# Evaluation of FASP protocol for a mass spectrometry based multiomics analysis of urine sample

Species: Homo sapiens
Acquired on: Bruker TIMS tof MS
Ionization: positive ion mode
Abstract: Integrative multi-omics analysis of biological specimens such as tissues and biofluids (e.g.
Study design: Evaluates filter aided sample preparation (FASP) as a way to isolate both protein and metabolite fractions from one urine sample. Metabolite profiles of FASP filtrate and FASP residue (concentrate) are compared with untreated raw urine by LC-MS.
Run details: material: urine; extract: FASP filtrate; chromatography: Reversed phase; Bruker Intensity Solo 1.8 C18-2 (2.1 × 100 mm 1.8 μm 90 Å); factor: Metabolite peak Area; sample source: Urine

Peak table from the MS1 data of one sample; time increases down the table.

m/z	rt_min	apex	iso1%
603.304	8.73	9.4e3	-
295.201	8.73	8.4e3	27
349.232	8.73	6.6e3	30
471.231	8.73	4.0e3	38
585.293	8.73	3.1e3	30
292.114	8.73	3.0e3	-
459.231	8.73	2.6e3	40
273.156	8.73	2.2e3	-
176.105	8.73	2.1e3	-
193.130	8.73	1.8e3	-
529.287	8.74	5.9e3	36
253.176	8.74	5.0e3	-
221.125	8.74	3.9e3	-
277.191	8.74	1.9e3	-
193.084	8.74	1.8e3	-
411.195	8.75	6.4e3	-
221.187	8.75	4.5e3	23
511.276	8.75	3.3e3	26
267.118	8.75	3.2e3	-
447.217	8.75	2.6e3	32
147.114	8.75	2.1e3	-
263.087	8.75	2.0e3	-
456.144	8.75	2.0e3	47
329.133	8.75	1.9e3	-
191.104	8.75	1.9e3	-
203.177	8.76	3.1e3	-
397.217	8.76	2.3e3	-
195.063	8.76	2.2e3	-
265.146	8.76	1.9e3	-
455.216	8.76	7.1e3	24
466.201	8.76	5.8e3	-
311.160	8.76	3.1e3	32
415.227	8.76	2.9e3	41
549.153	8.76	2.1e3	44
373.123	8.76	2.1e3	-
571.134	8.76	1.8e3	30
363.100	8.77	6.2e3	23
379.206	8.77	2.6e3	26
161.058	8.77	2.2e3	-
81.069	8.77	2.2e3	-
316.160	8.77	2.0e3	-
358.144	8.77	1.9e3	-
535.185	8.78	9.5e3	-
133.063	8.78	9.1e3	17
400.264	8.78	5.1e3	35
227.124	8.78	3.0e3	23
305.181	8.78	2.6e3	-
149.058	8.78	2.4e3	-
305.098	8.78	2.0e3	-
429.206	8.79	3.1e3	-
477.256	8.79	2.6e3	-
217.156	8.79	2.1e3	-
412.199	8.79	1.9e3	-
55.017	8.79	1.7e3	-
305.206	8.80	5.5e3	28
207.101	8.80	4.0e3	-
345.201	8.80	2.4e3	34
539.242	8.80	2.2e3	36
73.027	8.80	2.0e3	-
393.110	8.80	1.8e3	-
239.176	8.81	5.1e3	22
558.268	8.81	2.0e3	-
322.205	8.82	9.1e3	19
424.194	8.82	5.2e3	30
283.162	8.82	4.5e3	25
514.258	8.82	4.4e3	-
60.080	8.82	3.2e3	-
258.190	8.82	3.1e3	-
355.112	8.83	7.8e3	19
357.242	8.83	3.6e3	23
187.072	8.83	2.4e3	-
302.719	8.84	9.5e3	-
85.027	8.84	3.7e3	-
481.236	8.86	6.1e3	25
107.048	8.86	3.2e3	-
91.053	8.86	2.8e3	-
536.189	8.86	2.8e3	26
476.184	8.86	2.6e3	-
253.119	8.86	2.4e3	-
722.310	8.87	2.9e3	57
602.292	8.87	2.7e3	-
165.089	8.87	2.7e3	-
413.209	8.87	2.6e3	28
751.404	8.87	2.2e3	73
278.171	8.88	9.1e3	-
557.263	8.88	8.0e3	-
523.247	8.88	7.0e3	-
261.121	8.88	4.2e3	15
744.389	8.88	3.3e3	44
477.166	8.88	2.5e3	-
373.217	8.88	2.1e3	-
349.232	8.89	9.4e3	-
507.252	8.89	6.5e3	-
526.265	8.89	2.8e3	-
61.009	8.89	2.5e3	-
153.125	8.90	4.9e3	-
367.242	8.90	2.9e3	-
435.193	8.90	2.7e3	-
171.136	8.90	2.1e3	-
69.069	8.90	1.8e3	-
601.289	8.91	7.5e3	-
505.201	8.91	5.9e3	-
201.161	8.91	3.8e3	-
311.196	8.91	3.6e3	-
489.242	8.91	3.6e3	38
135.115	8.91	3.2e3	-
221.151	8.91	3.0e3	-
415.191	8.91	2.8e3	-
334.199	8.91	2.7e3	-
279.155	8.91	2.6e3	-
515.217	8.91	2.1e3	-
563.239	8.92	7.1e3	39
363.212	8.92	5.6e3	-
558.282	8.92	5.4e3	27
541.257	8.92	4.4e3	38
239.161	8.92	4.4e3	16
219.171	8.92	3.9e3	-
330.174	8.92	3.7e3	-
317.207	8.92	3.0e3	30
299.196	8.92	2.5e3	25
466.310	8.92	2.4e3	34
505.236	8.92	2.2e3	39
472.212	8.92	2.1e3	32
354.223	8.93	3.9e3	29
455.183	8.93	3.8e3	-
524.249	8.93	2.4e3	-
433.201	8.94	2.0e3	-
325.124	8.94	1.7e3	-
203.067	8.95	2.8e3	21
255.192	8.95	2.0e3	-
167.068	8.95	2.0e3	-
271.202	8.96	3.6e3	-
492.125	8.96	2.9e3	37
484.230	8.96	2.2e3	-
434.175	8.96	2.2e3	-
227.136	8.96	2.0e3	-
525.262	8.97	8.7e3	-
565.254	8.97	7.6e3	27
320.145	8.97	6.7e3	18
289.212	8.97	2.6e3	29
350.236	8.97	2.6e3	-
506.204	8.97	2.2e3	35
508.255	8.97	2.0e3	-
345.184	8.98	4.1e3	-
253.140	8.99	2.9e3	-
336.213	8.99	2.5e3	-
257.171	8.99	2.4e3	-
397.180	8.99	2.1e3	-
450.227	8.99	1.8e3	36
483.227	9.00	9.3e3	-
307.197	9.00	8.5e3	25
463.186	9.00	3.3e3	-
644.273	9.00	3.0e3	36
287.196	9.00	2.4e3	-
373.142	9.00	2.1e3	-
267.119	9.01	9.1e3	17
343.134	9.01	8.1e3	20
420.181	9.01	6.1e3	23
292.188	9.01	4.2e3	24
167.104	9.01	3.7e3	-
326.192	9.01	2.9e3	-
227.136	9.01	2.0e3	-
217.156	9.01	1.9e3	-
149.094	9.01	1.8e3	-
511.247	9.02	4.5e3	29
249.108	9.02	3.9e3	21
435.123	9.02	3.1e3	-
271.161	9.03	9.3e3	20
468.216	9.03	4.1e3	30
130.048	9.03	3.6e3	-
293.143	9.03	2.3e3	25
219.135	9.03	2.2e3	-
307.111	9.03	2.0e3	32
254.136	9.03	1.7e3	-
130.063	9.04	1.9e3	-
404.295	9.04	1.9e3	-
383.092	9.04	1.8e3	-
232.982	9.04	1.8e3	-
927.362	9.05	2.1e3	56
226.141	9.08	2.8e3	-
219.099	9.08	2.1e3	-
299.233	9.09	4.5e3	25
423.159	9.09	1.8e3	33
288.156	9.10	6.5e3	-
533.265	9.10	3.7e3	46
233.151	9.10	2.5e3	-
486.167	9.11	4.6e3	32
259.093	9.11	3.3e3	-
463.151	9.11	2.2e3	-
504.274	9.12	7.3e3	27
464.211	9.12	5.1e3	-
513.292	9.12	4.1e3	33
473.246	9.12	3.9e3	41
435.216	9.13	8.0e3	23
381.185	9.13	5.7e3	27
491.257	9.13	4.6e3	30
205.156	9.13	3.8e3	17
524.242	9.13	3.7e3	-
275.127	9.13	2.4e3	-
509.266	9.13	1.8e3	-
473.171	9.13	1.7e3	26
452.243	9.14	3.4e3	-
521.231	9.14	3.3e3	-
413.173	9.15	2.6e3	-
263.125	9.15	1.9e3	-
363.175	9.15	1.7e3	-
255.156	9.16	7.7e3	15
297.217	9.16	5.8e3	-
292.153	9.16	5.6e3	15
202.214	9.16	4.1e3	-
281.222	9.16	3.2e3	-
333.237	9.16	2.8e3	-
265.140	9.16	2.7e3	23
549.259	9.16	2.5e3	-
317.241	9.16	2.5e3	-
326.228	9.17	5.6e3	20
316.190	9.17	5.3e3	20
247.129	9.17	2.3e3	-
313.212	9.19	9.4e3	-
290.265	9.19	5.7e3	18
489.241	9.19	5.3e3	32
585.293	9.19	4.5e3	30
319.222	9.19	3.6e3	33
94.031	9.19	2.3e3	-
1049.517	9.19	1.8e3	64
298.221	9.19	1.8e3	-
301.212	9.20	8.7e3	-
603.304	9.20	6.8e3	40
295.202	9.20	5.4e3	25
272.146	9.21	4.0e3	-
290.138	9.21	2.0e3	-
197.151	9.21	1.8e3	-
478.164	9.21	9.6e3	27
46.065	9.21	1.9e3	-
287.196	9.24	5.9e3	-
519.143	9.24	3.4e3	41
299.197	9.24	2.8e3	-
221.078	9.25	5.9e3	17
317.207	9.25	2.6e3	-
406.202	9.25	1.9e3	-
389.175	9.26	4.8e3	22
450.170	9.26	4.2e3	-
170.058	9.26	4.0e3	20
700.381	9.26	3.1e3	55
262.234	9.26	2.9e3	-
440.240	9.26	2.1e3	31
173.057	9.26	2.0e3	-
283.202	9.27	2.4e3	-
161.058	9.27	1.9e3	-
1065.512	9.27	1.9e3	53
566.258	9.28	5.7e3	-
302.216	9.28	1.8e3	-
320.145	9.29	2.0e3	29
203.067	9.29	1.9e3	-
213.146	9.30	8.7e3	13
269.186	9.30	5.2e3	25
130.063	9.30	1.9e3	-
411.157	9.31	9.0e3	22
195.135	9.31	7.6e3	-
503.219	9.31	2.5e3	30
251.176	9.31	2.4e3	30
429.167	9.31	2.1e3	-
76.038	9.32	2.0e3	-
442.165	9.32	1.8e3	-
382.253	9.32	1.8e3	-
564.242	9.33	6.5e3	-
367.234	9.33	2.4e3	-
253.151	9.33	1.9e3	-
558.284	9.33	1.8e3	52
541.124	9.34	7.1e3	30
311.196	9.34	3.8e3	-
233.077	9.34	3.6e3	-
307.092	9.34	3.2e3	35
579.174	9.34	3.1e3	26
536.169	9.34	2.9e3	35
501.132	9.34	2.7e3	28
315.129	9.34	2.7e3	-
343.113	9.34	2.7e3	32
115.052	9.34	1.9e3	-
379.206	9.34	1.9e3	-
200.125	9.35	4.9e3	-
397.227	9.35	2.6e3	-
295.092	9.35	2.3e3	-
384.269	9.35	2.0e3	-
305.207	9.36	2.3e3	-
558.179	9.36	1.8e3	-
450.210	9.37	2.5e3	31
253.192	9.38	9.7e3	24
274.180	9.38	8.2e3	23
543.284	9.38	7.8e3	34
500.279	9.38	6.3e3	38
289.212	9.38	5.4e3	27
229.122	9.38	2.9e3	-
442.320	9.38	1.9e3	-
257.153	9.39	9.1e3	20
462.170	9.39	7.7e3	31
204.084	9.39	6.2e3	23
466.310	9.39	3.4e3	-
506.289	9.39	2.9e3	-
297.164	9.39	2.6e3	-
225.106	9.39	2.5e3	-
486.167	9.39	1.9e3	45
222.094	9.40	2.2e3	-
602.291	9.41	7.4e3	-
494.287	9.41	2.5e3	-
253.177	9.41	1.9e3	-
430.289	9.42	3.8e3	31
239.161	9.42	3.1e3	-
297.176	9.43	3.1e3	26
351.248	9.43	1.8e3	-
257.171	9.44	2.0e3	-
263.161	9.44	2.0e3	-
365.115	9.44	1.8e3	-
272.205	9.45	3.5e3	-
223.093	9.46	2.6e3	-
343.132	9.46	2.0e3	-
483.252	9.46	2.8e3	45
518.289	9.47	2.4e3	-
412.279	9.47	1.7e3	-
302.171	9.48	4.3e3	-
421.105	9.48	3.2e3	30
345.165	9.50	3.7e3	-
268.150	9.50	2.6e3	-
449.246	9.50	2.1e3	-
130.048	9.50	2.0e3	-
237.145	9.51	4.4e3	-
307.158	9.51	3.7e3	-
181.083	9.51	3.0e3	-
457.198	9.52	2.6e3	38
450.210	9.52	2.4e3	30
399.195	9.53	3.2e3	34
215.161	9.53	1.9e3	-
277.140	9.54	8.6e3	23
201.052	9.54	3.4e3	-
507.215	9.54	2.4e3	26
259.130	9.54	2.0e3	-
241.176	9.54	1.9e3	-
165.089	9.55	4.8e3	-
279.155	9.55	2.8e3	-
454.176	9.56	3.2e3	-
311.157	9.57	6.6e3	18
334.124	9.57	4.4e3	29
363.211	9.57	4.0e3	35
335.180	9.57	1.9e3	-
529.255	9.57	1.8e3	37
318.206	9.58	2.7e3	29
464.229	9.58	2.7e3	-
232.982	9.59	3.5e3	-
453.167	9.59	2.9e3	-
237.107	9.59	1.8e3	-
498.263	9.60	4.5e3	-
305.207	9.60	4.3e3	23
284.124	9.60	2.2e3	-
220.094	9.60	1.9e3	-
465.241	9.61	9.0e3	-
253.140	9.61	2.0e3	-
260.255	9.62	2.7e3	-
549.259	9.63	4.1e3	35
315.227	9.63	3.7e3	-
255.207	9.63	2.8e3	23
477.167	9.63	2.5e3	-
197.078	9.63	2.4e3	-
297.217	9.63	2.0e3	-
544.304	9.63	2.0e3	-
551.202	9.63	1.9e3	28
472.211	9.63	1.7e3	-
269.171	9.65	2.2e3	-
477.188	9.66	3.3e3	-
435.193	9.66	2.7e3	-
395.201	9.66	2.2e3	43
349.232	9.67	7.8e3	24
503.218	9.67	7.0e3	29
331.222	9.67	6.1e3	22
269.186	9.67	4.0e3	-
547.244	9.67	3.3e3	35
268.096	9.67	3.2e3	27
553.286	9.67	2.3e3	42
270.190	9.67	1.8e3	-
541.268	9.68	4.8e3	-
525.262	9.68	4.6e3	41
466.245	9.68	2.3e3	-
555.302	9.68	2.0e3	30
233.078	9.68	1.9e3	-
289.211	9.69	2.2e3	-
237.181	9.70	8.3e3	18
466.310	9.70	2.7e3	35
478.164	9.70	2.4e3	47
439.188	9.71	3.1e3	-
490.200	9.71	9.6e3	31
236.125	9.71	1.8e3	-
340.244	9.72	6.1e3	25
219.171	9.72	3.3e3	-
547.137	9.73	8.7e3	28
237.145	9.73	5.6e3	-
333.237	9.73	3.8e3	-
201.161	9.73	2.7e3	19
453.167	9.73	2.1e3	-
180.099	9.74	3.7e3	17
378.222	9.74	2.0e3	32
492.215	9.75	4.0e3	37
